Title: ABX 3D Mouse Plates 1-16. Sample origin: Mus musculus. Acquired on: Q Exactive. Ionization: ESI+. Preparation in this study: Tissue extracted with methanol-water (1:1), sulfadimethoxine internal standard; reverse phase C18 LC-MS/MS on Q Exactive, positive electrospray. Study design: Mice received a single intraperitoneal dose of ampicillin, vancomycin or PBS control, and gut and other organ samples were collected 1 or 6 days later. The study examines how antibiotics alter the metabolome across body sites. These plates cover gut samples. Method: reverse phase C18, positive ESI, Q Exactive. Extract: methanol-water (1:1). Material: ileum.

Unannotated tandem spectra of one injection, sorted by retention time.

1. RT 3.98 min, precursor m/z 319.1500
319.1520 100
175.1124 5
146.0606 27
95.0244 4
86.0964 6

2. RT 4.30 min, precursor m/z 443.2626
443.2625 79
425.2495 12
355.1737 15
325.1628 22
269.1357 50
240.1339 11
223.1304 10
209.1149 29
183.0634 10
169.0473 46
156.0396 26
113.0210 12
97.0262 40
96.0182 100

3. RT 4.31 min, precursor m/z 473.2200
409.2558 21
395.2389 4
394.2648 12
393.2619 76
391.2441 26
376.2549 5
375.2509 57
309.1650 4
270.1383 5
269.1357 100
86.0967 15

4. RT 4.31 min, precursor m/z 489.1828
489.1836 76
407.1056 14
389.0943 16
369.1959 48
352.1883 15
351.1846 100
335.1896 16
333.1734 47
317.1794 6
269.1060 18
251.0959 21
247.0853 38
229.0751 78
86.0967 12

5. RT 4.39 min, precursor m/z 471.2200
341.1577 48
295.1511 36
270.1386 5
269.1362 100
240.1331 5
169.0477 21
156.0394 12
97.0261 16
96.0182 51
86.0965 18
70.0655 4

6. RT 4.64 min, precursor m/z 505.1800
505.1785 30
369.1949 21
351.1846 100
334.1764 5
333.1735 75
306.2332 4
282.0331 4
269.1059 9
252.0271 4
246.9802 7
229.0757 6
181.2265 4

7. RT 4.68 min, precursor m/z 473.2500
473.2524 100
431.2773 19
325.6720 7
281.0831 12
245.0475 10
200.9333 5
115.0547 5
109.1013 5

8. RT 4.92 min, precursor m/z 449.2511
449.2522 100
431.2349 4
412.2272 4
357.3145 4
357.2686 4
311.0294 3
279.1194 5
274.1385 3
238.1110 3
169.9432 3

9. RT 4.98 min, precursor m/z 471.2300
471.2358 75
407.2121 14
369.1966 28
351.1852 100
333.9656 7
333.1734 85
297.8535 7
257.1058 9
74.9390 6

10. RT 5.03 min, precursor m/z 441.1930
423.1842 10
367.1576 45
350.1493 12
349.1465 100
331.1346 4
285.0793 7
275.0580 6
271.0621 15
267.0671 13
259.0628 21
257.0475 14
255.0684 8
253.0544 6
245.0469 28

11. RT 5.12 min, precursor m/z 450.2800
441.8736 81
433.9810 80
274.2813 75
247.9450 78
109.1015 94
81.0707 100
80.9034 61
52.0672 53

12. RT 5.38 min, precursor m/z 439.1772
439.1763 4
421.1691 4
384.1552 5
383.1516 31
366.1439 21
365.1413 100
347.1305 46
309.1143 10
269.1352 15
267.0681 13
245.0474 36
243.0312 4
71.0859 5

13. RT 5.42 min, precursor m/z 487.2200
367.1812 15
349.1693 20
285.1011 41
267.0906 46
255.0910 11
247.0856 42
243.0905 4
229.0748 100
217.0745 5
211.0642 6
199.0640 11
109.1011 4
56.9652 7

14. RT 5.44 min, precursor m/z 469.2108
368.1811 4
367.1792 80
349.1693 100
331.1581 23
300.3565 4
285.1006 18
267.0894 7
265.3085 4
247.0865 16
229.0753 36

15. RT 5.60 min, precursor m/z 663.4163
370.2001 8
369.1954 75
352.1875 8
351.1848 100
333.1741 30
285.1008 9
269.1059 11
255.0896 14
247.0864 10
243.0893 5
231.0904 7
229.0752 30
213.0801 8
86.0966 7

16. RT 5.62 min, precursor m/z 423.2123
367.1800 81
349.1720 100
331.1598 12
297.1316 93
285.1311 16
267.0917 10
236.7346 9
99.9956 9
81.0705 13
80.0796 9

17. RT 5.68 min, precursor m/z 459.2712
459.2717 100
398.2198 5
367.1812 25
351.3335 5
349.1730 15
330.0944 6
190.8306 5

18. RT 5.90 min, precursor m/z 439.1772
384.1558 7
383.1528 40
366.1446 11
365.1414 100
347.1306 22
309.1149 17

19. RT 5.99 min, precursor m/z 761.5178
761.5187 78
349.2369 6
335.1812 12
321.1673 100
293.1722 46
279.1569 20
225.1099 11
184.0741 7
183.0632 8
169.0474 35
156.0397 10
97.0262 20
96.0182 40
86.0967 6

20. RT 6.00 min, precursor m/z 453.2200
407.2103 6
369.1956 29
352.1895 11
351.1850 100
333.1742 47
269.1070 6
229.0751 5

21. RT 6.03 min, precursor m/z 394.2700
375.2520 17
322.1706 18
294.1766 50
280.1606 45
225.1099 31
170.0505 34
169.0475 70
97.0264 37
96.0183 100

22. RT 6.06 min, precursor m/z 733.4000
423.1829 38
367.1563 58
366.1492 5
350.1501 9
349.1462 100
348.1436 8
86.0965 5

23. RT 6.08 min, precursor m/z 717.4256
407.2107 5
369.1953 28
367.1802 26
352.1868 9
351.1848 100
349.1694 29
333.1736 44
331.1577 5

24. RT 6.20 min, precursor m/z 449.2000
449.1980 100
411.2301 4
408.6854 5
393.1700 5
391.2462 6
313.2059 4
246.9891 7
228.9787 37
210.9677 46
190.9628 24
172.9525 80
154.9422 35
136.9315 7
104.1073 4

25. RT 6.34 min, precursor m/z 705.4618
409.2259 11
371.2118 7
354.2050 9
353.2005 89
336.1949 9
335.1897 100
317.1791 15
269.1066 5
253.1108 8
231.0912 6
213.0801 10

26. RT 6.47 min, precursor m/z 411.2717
411.2704 10
393.1956 23
383.2113 10
365.2007 28
351.1855 16
333.1753 17
289.0958 9
283.1224 12
281.1360 100
271.0859 20
265.1115 8
243.0911 17
169.0474 11
84.9600 11

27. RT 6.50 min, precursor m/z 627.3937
369.1950 20
352.1903 9
351.1850 100
333.1736 45

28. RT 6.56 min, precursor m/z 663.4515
355.2162 43
355.1776 14
353.2013 4
337.2050 100
337.1674 9
336.1945 7
319.1942 46
184.0740 7
86.0969 6

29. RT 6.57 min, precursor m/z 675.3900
381.1721 9
368.1598 11
367.1575 100
351.1873 10
350.1511 12
349.1469 70
348.1429 5
333.1750 9
299.0945 5
259.0621 6

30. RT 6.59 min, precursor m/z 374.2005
369.1954 22
352.1881 9
351.1852 100
333.1740 53

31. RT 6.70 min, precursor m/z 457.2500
355.2162 100
337.2056 68
330.7805 5
319.1951 7
231.0907 10
229.0758 6
213.0797 22
168.7937 4
166.0527 5
150.8699 5
145.1144 5
69.0704 5

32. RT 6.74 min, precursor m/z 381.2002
381.1986 11
307.1326 4
259.0626 8
257.1053 9
243.0897 10
235.1312 10
231.0905 10
221.1151 100
213.0805 12
156.9946 7
84.9597 5
56.9652 9

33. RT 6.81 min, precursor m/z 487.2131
487.2194 28
473.1958 51
427.1939 6
337.2056 45
319.1956 36
242.9945 19
224.9844 39
210.9688 8
204.9791 34
186.9681 100
172.9526 8
168.9571 12
89.0593 6
58.0572 7

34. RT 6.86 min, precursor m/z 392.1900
370.1774 7
369.1727 100
352.1662 5
351.1617 72
349.1483 15
331.1366 6
186.9681 4
165.0363 5

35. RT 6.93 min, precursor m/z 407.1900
407.1891 4
334.1542 14
333.1513 100
331.1355 14
329.1200 8
281.0997 5

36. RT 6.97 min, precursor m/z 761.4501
690.2639 4
466.5442 4
409.1905 46
391.2178 6
381.1960 32
363.1863 32
353.2005 6
335.1907 21
317.1793 57
243.0903 5
184.0736 100
104.1070 4
86.0967 10
84.9603 4

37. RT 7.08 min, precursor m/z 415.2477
415.2461 18
368.2198 13
330.2048 10
313.1930 20
312.1925 100
311.1902 34
294.1811 37
293.1778 14

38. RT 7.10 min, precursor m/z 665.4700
490.5871 7
373.2263 23
356.2191 11
355.2164 100
337.2037 21
220.9238 6
184.0733 22
118.8858 6
86.0963 6

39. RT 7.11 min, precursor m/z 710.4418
383.1879 9
382.1803 27
327.1620 34
326.1540 16
311.2578 51
309.1502 44
308.1431 100
307.1324 11
306.1263 17
270.0911 7
256.0749 15
252.0807 14
238.0651 16
129.9714 6

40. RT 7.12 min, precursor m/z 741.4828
413.2216 16
367.2159 31
329.2000 10
312.1917 7
311.1891 100
293.1784 31

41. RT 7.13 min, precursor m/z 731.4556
403.1927 9
367.2156 30
329.2015 12
312.1922 8
311.1891 100
293.1780 33

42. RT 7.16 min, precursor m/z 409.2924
409.2945 100
381.1960 23
363.1862 11
349.1705 10
271.0851 10
267.9496 3
253.9077 3
229.0746 4
221.2093 3
171.0307 3
169.0264 16
167.1704 2
113.0001 13
84.9600 13

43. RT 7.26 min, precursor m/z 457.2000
383.1670 100
381.1518 15
227.0526 11
192.9949 11
184.9903 9
165.9721 13
165.0002 17
150.9840 9
149.0065 10
146.9887 8
134.9893 9
90.9478 12
72.9375 14
67.0546 9

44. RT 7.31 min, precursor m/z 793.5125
439.2357 5
393.2310 40
360.2216 5
338.2086 7
337.2045 100
337.1626 11
320.1978 10
319.1943 87
295.1515 7

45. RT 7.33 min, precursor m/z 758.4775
404.2017 26
374.1916 5
332.1745 11
331.1723 100
330.1646 21
252.0811 6
204.0091 4

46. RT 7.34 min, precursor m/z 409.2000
409.2044 4
336.1700 10
335.1671 100
333.1512 24
331.1356 9

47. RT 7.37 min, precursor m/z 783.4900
429.2089 8
393.2321 37
338.2082 6
337.2053 90
320.1985 6
319.1945 100

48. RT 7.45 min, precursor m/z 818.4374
428.1618 14
326.2155 5
325.2113 100
323.1944 4
184.0734 11
88.9976 25
62.9822 13

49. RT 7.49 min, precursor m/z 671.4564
393.2303 5
337.2053 28
335.1906 16
319.1945 28
318.1828 8
317.1790 100

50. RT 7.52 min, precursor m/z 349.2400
349.2352 100
329.2197 2
328.7182 16
328.2157 45
308.2584 6
303.1844 3
285.1736 6
209.1152 3
176.0957 2
141.0567 2
133.1015 2
107.0853 2

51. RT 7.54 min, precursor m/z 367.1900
339.1689 17
321.1575 58
303.1465 100
191.0215 18
189.0058 60
185.0108 19
177.0060 40
174.9901 54
173.0109 48
158.9952 30
145.0160 19
131.0004 18
116.9845 23
116.9721 36

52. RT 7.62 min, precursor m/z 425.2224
347.1889 9
329.1788 27
311.1653 10
310.1583 21
226.0656 11
186.9473 100
184.9508 17
151.9767 14
146.9740 12
129.9714 15
113.9764 10
90.9478 15
72.9375 15
55.9349 17

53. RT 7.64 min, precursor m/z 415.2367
415.2399 5
369.2320 7
332.2198 5
331.2157 50
314.2077 7
313.2047 100
295.1938 16

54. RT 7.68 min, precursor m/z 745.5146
415.2374 38
387.2412 11
369.2326 15
331.2160 43
314.2098 6
313.2049 100
295.1934 19
184.0733 6

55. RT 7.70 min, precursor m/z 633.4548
633.4603 100
578.9121 5
495.8731 4
451.4244 4
419.9655 6
321.1683 25
239.1852 4
201.8282 5
74.0408 4

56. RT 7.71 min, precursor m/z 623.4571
623.4578 10
580.8239 7
578.4502 8
561.4055 6
511.4578 7
436.7740 7
406.9922 6
331.2164 63
314.2086 10
313.2050 100
311.1896 55
295.1945 8
293.1805 11
285.1313 8

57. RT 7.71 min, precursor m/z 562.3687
308.1432 100
306.1270 33
269.0833 30
256.0750 33
252.0811 25
251.0730 22
238.0655 32
228.0434 34
173.9975 18
155.9866 23
151.9769 32
129.9715 18
90.9482 31
55.9349 32

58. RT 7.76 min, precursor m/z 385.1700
385.1673 72
235.0269 16
215.0213 23
211.0258 33
209.0104 28
203.0212 21
189.0058 100
185.0110 27
174.9904 45
170.9955 19
169.0160 18
157.0161 16
143.0005 16
140.9847 19

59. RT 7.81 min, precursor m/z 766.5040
411.2217 9
410.2117 25
355.1936 28
354.1856 9
339.2900 43
337.1817 40
336.1747 100
335.1649 12
334.1577 13
270.0911 7
256.0754 12
252.0808 12
238.0653 12
90.9479 6

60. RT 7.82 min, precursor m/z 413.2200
413.2220 63
356.1961 41
338.1858 43
336.1704 29
273.0628 36
259.0476 75
245.0320 100
231.0164 60
203.0212 32
189.0059 33
181.0525 32
166.9853 35
157.0160 33
131.0004 35

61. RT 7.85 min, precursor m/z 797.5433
441.2535 19
395.2473 31
357.2312 7
340.2259 12
339.2212 100
321.2101 56

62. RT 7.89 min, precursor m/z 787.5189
395.2487 4
339.2199 15
321.2100 12
185.0773 4
184.0735 100
125.0004 4
86.0966 8

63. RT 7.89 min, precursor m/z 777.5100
421.1232 9
420.1194 27
419.1182 12
399.1824 9
391.2463 22
387.4463 6
367.1922 10
335.1848 7
323.1477 38
322.1698 7
321.1673 100
295.1504 9
184.0741 23

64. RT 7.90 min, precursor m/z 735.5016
321.1669 23
185.0779 4
184.0735 100
96.0182 7
86.0967 14

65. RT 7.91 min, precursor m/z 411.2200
411.2214 9
356.1960 11
355.1938 97
354.1935 5
353.1767 6
338.1860 10
337.1827 100
336.1834 12
335.1670 57
333.1513 15
257.0834 6
255.0680 6
146.9743 11
112.9999 6

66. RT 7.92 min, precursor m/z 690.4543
410.2183 11
355.1921 39
354.1958 21
337.1827 43
336.1768 100
335.1691 35
334.1664 54
256.0756 12
252.0817 8
238.0650 10
226.0662 7
224.0475 7
129.9712 8
90.9479 7

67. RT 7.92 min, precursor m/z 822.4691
822.4691 11
430.1767 28
328.2313 10
327.2273 100
88.9976 26
62.9823 9

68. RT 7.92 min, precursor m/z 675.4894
625.2261 4
564.0960 5
543.6340 4
395.2485 14
357.2302 6
340.2266 7
339.2209 93
337.2057 100
334.0787 4
321.2104 44
319.1944 97

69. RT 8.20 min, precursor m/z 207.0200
184.0018 11
165.9913 7
133.9748 34
116.9724 5
115.9642 100

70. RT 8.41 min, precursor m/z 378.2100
356.1973 7
355.1937 100
353.1815 6
337.1828 91
336.1840 8
335.1674 45
333.1492 9
323.2374 6
88.0400 5
58.0203 4
51.0732 5

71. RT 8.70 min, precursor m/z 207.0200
184.0018 11
165.9911 5
133.9747 35
116.9719 5
115.9642 100

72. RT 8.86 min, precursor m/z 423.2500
377.2189 46
359.2096 100
341.1987 43
203.0216 39
199.0262 25
189.0058 86
187.0269 32
185.0111 24
177.0056 54
174.9901 68
173.0110 71
158.9959 36
131.0001 29
116.9721 32

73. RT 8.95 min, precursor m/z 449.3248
449.3236 18
188.0396 4
183.0420 100
155.0106 78
98.9843 33

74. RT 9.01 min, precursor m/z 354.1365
331.1204 13
308.9012 5
242.0110 12
237.0065 13
218.9955 100
175.0056 63
156.9948 51
154.9794 4
131.9747 6
113.9638 15
72.9375 6
71.0860 5

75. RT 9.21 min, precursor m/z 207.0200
184.0018 11
165.9911 5
165.1138 5
133.9748 37
116.9721 6
115.9642 100

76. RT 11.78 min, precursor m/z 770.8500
430.9136 5
362.9279 13
226.9520 100
158.9644 55
90.9768 45
